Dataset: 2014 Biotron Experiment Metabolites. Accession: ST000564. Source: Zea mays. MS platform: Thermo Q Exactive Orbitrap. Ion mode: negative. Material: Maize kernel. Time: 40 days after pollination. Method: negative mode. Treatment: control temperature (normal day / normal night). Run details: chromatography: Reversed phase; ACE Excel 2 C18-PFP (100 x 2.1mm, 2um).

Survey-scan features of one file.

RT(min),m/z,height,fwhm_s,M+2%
0.67,288.9367,6.6e5,4,14
0.67,244.9636,5.8e5,3,-
0.67,388.9366,4.9e5,2,15
0.67,304.9084,3.1e5,3,14
0.68,228.9633,4.9e5,4,-
0.68,227.9661,3.9e5,4,-
0.68,178.9775,9.8e5,1,-
0.68,424.9079,4.4e5,1,-
0.68,206.9725,4.1e5,1,-
0.68,356.9207,3.4e5,2,30
0.69,91.0032,5.2e6,2,-
0.69,310.9274,9.6e5,2,18
0.69,440.8823,7.1e5,1,36
0.69,242.9397,3.3e6,2,-
0.69,394.8887,9.2e5,2,25
0.69,244.9374,6.6e5,2,5
0.69,243.9399,3.9e5,2,11
0.70,326.9010,2.0e6,2,28
0.70,410.8627,1.8e6,2,35
0.70,216.9392,8.6e5,10,8
0.70,494.8232,3.8e5,2,39
0.70,172.9491,5.9e5,4,8
0.72,364.8697,1.3e6,3,22
0.72,532.7916,8.2e5,3,31
0.72,616.7538,5.2e5,3,46
0.72,296.8820,7.2e6,3,22
0.72,380.8432,4.5e6,3,27
0.72,212.9206,3.4e6,3,14
0.72,464.8053,2.2e6,3,37
0.72,280.9079,2.0e6,3,14
0.72,548.7668,1.6e6,2,44
0.72,96.9597,1.1e6,2,-
0.72,632.7266,9.0e5,2,58
0.72,448.8314,8.4e5,3,31
0.72,180.9214,7.0e5,2,-
0.72,302.8385,6.2e5,2,-
0.72,716.6887,5.7e5,2,58
0.72,800.6506,4.6e5,2,67
0.72,700.7140,3.7e5,3,52
0.73,128.9596,3.9e7,3,7
0.73,196.9470,9.5e5,4,-
0.73,554.7326,3.5e5,2,-
0.74,264.8923,9.5e5,2,-
0.74,386.8094,8.3e5,2,-
0.74,348.8530,7.4e5,2,-
0.74,302.8480,6.6e5,2,-
0.74,470.7714,5.2e5,2,-
0.74,180.9310,4.3e6,3,7
0.74,471.0747,6.7e5,2,9
0.74,286.8531,5.5e5,2,-
0.75,118.9307,2.5e6,4,-
0.75,387.1142,2.0e6,3,3
0.75,215.0074,1.7e6,2,7
0.75,120.9277,8.5e5,3,-
0.75,164.9568,6.3e5,8,-
0.75,187.9964,4.2e5,2,-
0.75,199.0337,4.3e5,2,-
0.76,154.0620,2.1e6,2,-
0.76,170.9022,1.9e6,3,-
0.76,232.9022,1.2e6,4,-
0.76,108.9018,1.0e6,3,-
0.76,104.0350,8.7e5,3,-
0.76,204.9785,6.9e5,2,-
0.76,266.9787,4.9e5,2,-
0.76,157.0619,4.7e5,2,-
0.76,333.0594,4.7e5,5,-
0.76,222.0617,4.1e5,3,-
0.77,131.0461,1.2e7,3,1
0.77,96.9692,6.8e6,5,-
0.77,377.0856,1.6e6,3,30
0.77,172.8992,6.6e5,3,-
0.77,113.0354,6.5e5,3,-
0.77,132.9462,6.3e5,3,-
0.77,110.8988,6.3e5,3,-
0.77,114.0195,4.4e5,3,-
0.77,229.0230,3.4e5,3,-
0.77,259.0225,8.7e5,5,-
0.77,311.1093,7.8e5,3,-
0.77,267.9632,7.4e5,5,-
0.77,439.0865,3.9e5,3,-
0.77,214.0485,3.1e5,3,-
0.77,313.1251,3.1e5,2,-
0.78,132.0302,2.7e7,3,1
0.78,305.0639,1.4e6,3,33
0.78,194.9464,1.3e6,3,-
0.78,277.0692,6.6e5,2,-
0.78,205.9624,5.5e5,3,-
0.78,241.0928,4.5e5,4,-
0.78,176.9358,4.3e5,4,-
0.78,171.0061,3.7e5,4,-
0.78,232.8931,3.6e5,4,-
0.78,78.9585,3.3e5,3,-
0.78,145.0616,1.4e6,3,-
0.78,184.9855,9.3e5,4,-
0.78,110.9852,9.0e5,3,-
0.78,253.0564,8.4e5,3,-
0.78,269.0879,7.3e5,5,-
0.78,275.0541,4.6e5,3,37
0.78,154.9281,4.6e5,4,-
0.78,259.9810,3.4e5,3,-
0.79,215.0329,2.0e7,3,32
0.79,217.0482,8.7e6,3,32
0.79,319.1145,2.4e6,3,2
0.79,118.0508,1.4e6,4,-
0.79,357.0698,4.5e5,3,-
0.79,228.0638,4.1e5,3,-
0.79,102.9565,3.5e5,7,-
0.79,279.0481,3.4e5,2,-
0.79,195.0510,9.7e6,3,1
0.79,181.0714,6.5e6,5,1
0.79,88.9875,6.4e6,6,1
0.79,225.0614,5.2e6,5,2
0.79,245.0427,2.1e6,3,6
0.79,227.0772,1.3e6,5,-
0.79,277.0324,1.0e6,3,-
0.79,298.1143,5.2e5,4,-
0.79,186.9647,4.3e5,4,-
0.79,162.9203,3.9e5,4,-
0.80,193.0352,2.1e6,3,-
0.80,96.9597,1.7e6,4,-
0.80,369.1209,1.5e6,3,-
0.80,119.0350,1.1e6,5,-
0.80,269.0514,4.4e5,3,-
0.80,368.1241,4.1e5,3,-
0.80,279.0529,3.9e5,2,-
0.80,91.0032,5.1e6,8,-
0.80,89.0240,2.1e6,5,-
0.80,113.0243,8.8e5,5,-
0.80,143.0349,8.8e5,5,-
0.80,131.0350,3.9e5,5,-
0.81,367.1046,3.2e6,3,3
0.81,209.0303,2.0e6,4,-
0.81,239.0772,8.7e5,3,-
0.81,366.1084,8.3e5,3,-
0.81,219.9780,3.9e5,3,-
0.81,71.0132,3.5e5,4,-
0.81,146.0457,1.9e7,2,1
0.81,165.0403,6.3e6,3,1
0.81,237.0617,1.5e6,5,-
0.81,219.0987,5.5e5,2,-
0.81,230.0066,5.2e5,5,-
0.81,128.0353,5.0e5,2,-
0.81,309.0999,4.4e5,2,-
0.81,281.9783,4.3e5,3,-
0.81,244.0227,3.8e5,3,-
0.81,251.9888,3.4e5,5,-
0.82,293.0491,5.3e5,5,-
0.82,292.0726,4.8e5,3,36
0.82,354.0727,3.6e5,3,-
0.83,302.1006,3.0e6,3,2
0.83,256.0592,7.5e5,2,29
0.83,242.0794,6.4e5,2,-
0.83,346.0901,3.9e5,2,-
0.83,175.0469,3.5e5,3,-
0.83,214.0330,3.4e5,3,-
0.83,151.0609,3.3e5,4,-
0.83,96.9597,1.4e6,2,-
0.84,135.0299,5.0e5,4,-
0.84,200.9653,4.7e5,5,-
0.84,161.0456,2.3e6,5,-
0.84,223.0455,1.2e6,2,-
0.84,174.9558,7.9e5,4,-
0.84,101.0242,7.5e5,5,-
0.85,157.0366,5.5e6,2,-
0.85,266.0879,1.0e6,3,-
0.85,194.1030,9.4e5,1,-
0.85,187.1199,6.1e5,2,-
0.85,220.0825,4.9e5,3,-
0.85,132.0666,3.4e5,2,-
0.85,461.1513,1.9e6,2,-
0.85,221.0300,1.2e6,3,-
0.85,461.0475,4.7e5,1,-
0.86,431.1040,6.2e6,1,4
0.86,488.1623,1.0e6,4,-
0.86,473.1618,9.5e5,8,-
0.86,593.1551,6.6e5,1,-
0.86,385.0992,5.6e5,1,-
0.86,507.1563,5.0e5,3,-
0.86,439.0725,3.3e5,1,-
0.86,474.1824,5.2e5,2,-
0.86,721.1985,4.9e5,3,-
0.86,579.1775,3.8e5,3,-
0.87,209.0662,2.6e6,2,-
0.87,417.1247,1.2e6,3,-
0.87,357.1034,9.4e5,4,-
0.87,236.0772,8.3e5,2,-
0.87,329.1082,7.9e5,3,-
0.87,404.1037,6.7e5,3,-
0.87,359.1196,4.2e5,3,-
0.87,283.1033,4.0e5,3,-
0.87,313.1136,3.9e5,3,-
0.87,327.0933,3.6e5,2,-
0.87,387.1142,2.8e8,3,3
0.87,341.1086,6.9e7,3,3
0.87,549.1660,3.3e7,3,5
0.87,683.2254,2.0e7,3,7
0.87,521.1715,6.1e6,2,7
0.87,447.1360,5.9e6,2,5
0.87,845.2798,3.8e6,3,13
0.87,491.1607,3.8e6,2,6
0.87,503.1621,2.4e6,3,-
0.87,149.0453,2.1e6,3,-
0.87,609.1890,2.1e6,2,7
0.87,267.0719,1.8e6,2,-
0.87,545.2203,7.4e5,2,-
0.87,311.0977,6.1e5,3,-
0.87,524.1610,4.5e5,3,-
0.87,533.1729,3.7e5,3,-
0.87,344.0990,3.6e5,2,-
0.87,382.1348,3.3e5,2,-
0.87,191.0194,3.2e5,3,-
0.88,377.0856,2.1e7,3,28
0.88,179.0558,1.4e7,3,1
0.88,729.2294,5.2e6,3,9
0.88,891.2835,1.3e6,3,18
0.88,193.0715,1.3e6,3,-
0.88,105.0190,1.0e6,2,-
0.88,519.1559,9.9e5,3,-
0.88,601.1386,7.9e5,3,-
0.88,535.1877,7.4e5,2,-
0.88,412.1454,5.3e5,3,-
0.88,440.0906,5.1e5,11,-
0.88,191.0558,4.3e5,5,-
0.88,539.1376,1.7e6,3,31
0.88,297.1186,8.3e5,3,-
0.89,343.1245,1.5e6,3,-
0.89,719.2011,1.4e6,3,-
0.89,781.2006,4.1e5,8,-
0.89,173.0088,3.6e5,3,-
0.89,633.1295,1.0e6,4,16
0.89,96.9692,9.5e5,2,-
0.89,751.2128,5.1e5,11,-
0.89,767.1859,3.2e5,4,-
0.90,439.0874,3.2e6,11,-
0.90,474.1468,7.4e5,8,-
0.90,813.1934,5.7e5,3,15
0.90,236.0231,3.2e5,4,-
0.91,455.1013,7.4e6,18,4
0.91,91.0031,5.9e6,18,-
0.91,471.0749,4.8e6,4,7
0.91,461.0467,5.8e5,4,39
0.91,89.0240,7.9e5,10,-
0.91,119.0349,4.3e5,8,-
0.92,128.9596,1.0e6,3,-
0.92,96.9597,7.8e5,2,-
0.92,539.0640,5.1e5,4,-
0.92,88.9875,4.3e5,2,-
0.93,132.0303,1.3e6,5,-
0.93,131.0462,6.0e5,6,-
0.93,87.0082,5.7e5,18,-
0.93,215.0328,4.2e5,7,-
0.94,96.9597,9.1e5,3,-
0.94,409.0956,4.4e5,16,-
0.94,439.0736,3.9e5,11,-
0.95,96.9692,1.6e6,6,-
0.95,445.0731,7.1e5,9,30
0.95,429.1243,3.2e5,7,-
0.96,101.0240,3.3e5,5,-
0.97,207.0509,8.1e5,30,-
0.97,507.0738,3.7e5,10,-
0.98,75.0080,4.0e5,4,-
1.01,475.1300,3.1e6,8,4
1.01,115.0034,1.2e6,11,-
1.01,523.0896,5.6e5,21,-
1.01,497.1122,3.5e5,12,-
1.02,133.0142,2.6e7,12,1
1.02,88.9875,9.9e5,6,-
1.04,75.0080,4.6e5,2,-
1.05,191.0194,3.1e6,15,-
1.05,96.9597,5.2e5,2,-
1.06,617.1532,1.1e6,11,-
1.06,637.1833,5.6e5,9,9
1.09,163.0609,3.9e5,19,-
1.11,289.0172,4.7e5,8,-
1.13,201.0016,8.8e5,14,-
1.17,75.0080,5.4e5,16,-
1.17,222.9831,3.6e5,15,-
1.17,91.0031,5.3e6,4,-
1.21,91.0031,5.6e6,3,-
1.22,431.1401,5.0e5,5,-
1.24,187.0356,8.2e5,23,-
1.27,91.0031,5.4e6,3,-
1.30,297.1186,1.1e6,10,3
1.30,157.0115,6.6e5,10,-
1.30,175.0244,3.2e5,19,-
1.30,343.1244,1.8e6,10,-
1.31,89.0240,1.1e6,11,-
1.31,411.1121,6.7e5,10,4
1.34,91.0031,5.9e6,3,-
1.40,88.9875,7.0e6,20,-
1.44,519.1572,3.7e5,9,7
1.48,91.0031,5.6e6,4,-
1.57,91.0031,5.7e6,9,-
1.60,88.9875,7.4e6,6,-
1.63,134.0471,9.7e5,12,-
1.65,91.0031,5.7e6,2,-
1.67,160.0615,5.5e5,14,-
1.69,306.0759,3.9e6,19,1
1.70,91.0031,5.7e6,2,-
1.70,328.0576,1.1e6,18,5
1.79,346.0550,3.9e5,12,-
1.81,88.9875,8.1e6,25,-
1.85,177.0402,3.4e5,14,-
1.86,91.0031,6.0e6,3,-
1.92,87.0082,4.4e5,53,-
1.95,112.9990,6.2e5,67,-
1.97,87.0082,4.8e5,6,-
1.97,91.0031,6.2e6,10,-
2.00,348.9766,3.9e5,16,-
2.02,111.0086,1.1e6,13,-
2.03,191.0195,4.0e7,13,1
2.03,280.9884,1.5e6,16,-
2.03,405.0275,1.2e6,11,-
2.03,213.0016,1.0e6,15,2
2.03,427.0096,4.6e5,12,-
2.03,259.0067,1.6e6,14,-
2.03,234.9836,3.4e5,14,-
2.03,173.0088,3.2e5,12,-
2.04,302.9962,7.7e5,15,-
2.04,274.9720,5.3e5,15,6
2.04,87.0083,4.8e5,390,-
2.07,176.9358,3.1e5,360,-
2.10,88.9875,7.8e6,3,-
2.15,161.0088,3.3e5,9,-
2.17,91.0031,5.7e6,2,-
2.18,115.0034,7.4e5,9,-
2.21,91.0031,6.1e6,2,-
2.31,88.9875,8.8e6,11,-
2.32,91.0031,6.2e6,9,-
2.32,88.9875,9.8e6,4,-
2.38,185.0064,4.1e5,10,-
2.39,91.0031,6.0e6,2,-
2.39,117.0193,2.9e6,10,-
2.40,88.9875,9.1e6,3,-
2.48,91.0031,5.9e6,2,-
2.48,112.9989,5.1e5,122,-
2.54,88.9875,9.9e6,14,-
2.56,91.0031,6.2e6,6,-
2.59,173.0088,3.2e5,22,-
2.62,91.0031,5.9e6,3,-
2.68,91.0031,6.4e6,4,-
2.69,88.9875,8.3e6,5,-
2.78,88.9875,7.7e6,4,-
2.81,91.0031,6.5e6,7,-
2.90,88.9875,8.9e6,12,-
2.95,91.0031,6.3e6,6,-
3.01,91.0031,6.2e6,6,-
3.10,91.0031,6.3e6,2,-
3.12,88.9875,8.6e6,7,-
3.19,88.9875,8.0e6,4,-
3.21,88.9875,9.8e6,6,-
3.26,91.0031,6.5e6,10,-
3.29,91.0031,6.4e6,3,-
3.32,88.9875,7.8e6,1,-
3.46,91.0031,6.5e6,6,-
3.49,88.9875,9.8e6,11,-
3.54,91.0031,6.4e6,5,-
3.56,88.9875,1.1e7,8,-
3.60,297.1187,1.1e6,20,-
3.64,91.0031,6.4e6,2,-
3.69,88.9875,1.0e7,5,-
3.72,91.0031,6.7e6,7,-
3.79,91.0031,6.6e6,3,-
3.79,88.9875,1.1e7,10,-
3.91,91.0031,6.6e6,6,-
3.93,88.9875,9.5e6,5,-
3.93,91.0031,6.5e6,2,-
4.01,91.0031,6.8e6,4,-
4.07,88.9875,1.0e7,5,1
4.08,91.0031,6.7e6,6,-
4.14,88.9875,1.0e7,4,-
4.17,88.9875,1.1e7,3,-
4.20,91.0031,6.8e6,3,-
4.21,88.9875,1.1e7,3,-
4.25,91.0031,6.7e6,4,-
4.28,91.0031,6.7e6,3,-
4.51,91.0031,6.7e6,6,-
4.53,91.0031,6.6e6,1,-
4.58,112.9988,4.2e5,50,-
4.62,91.0031,6.7e6,5,-
4.69,91.0031,6.8e6,4,-
4.71,91.0031,6.9e6,3,-
4.76,88.9875,1.1e7,9,-
4.76,91.0031,6.8e6,2,-
4.84,91.0031,7.0e6,5,-
4.88,88.9875,9.5e6,4,-
4.88,91.0031,6.9e6,4,-
4.90,200.9653,1.5e6,229,-
4.90,116.9827,7.3e5,229,-
4.91,156.9752,1.1e6,246,-
4.91,110.9697,5.9e5,232,-
4.91,88.9875,1.0e7,2,-
4.96,91.0031,6.9e6,5,-
5.02,88.9875,1.1e7,5,-
5.17,88.9875,9.1e6,17,-
5.19,91.0031,7.1e6,5,-
5.31,172.9370,5.0e5,379,-
5.33,91.0031,7.4e6,12,-
5.49,88.9875,9.0e6,7,-
5.58,88.9875,8.0e6,2,-
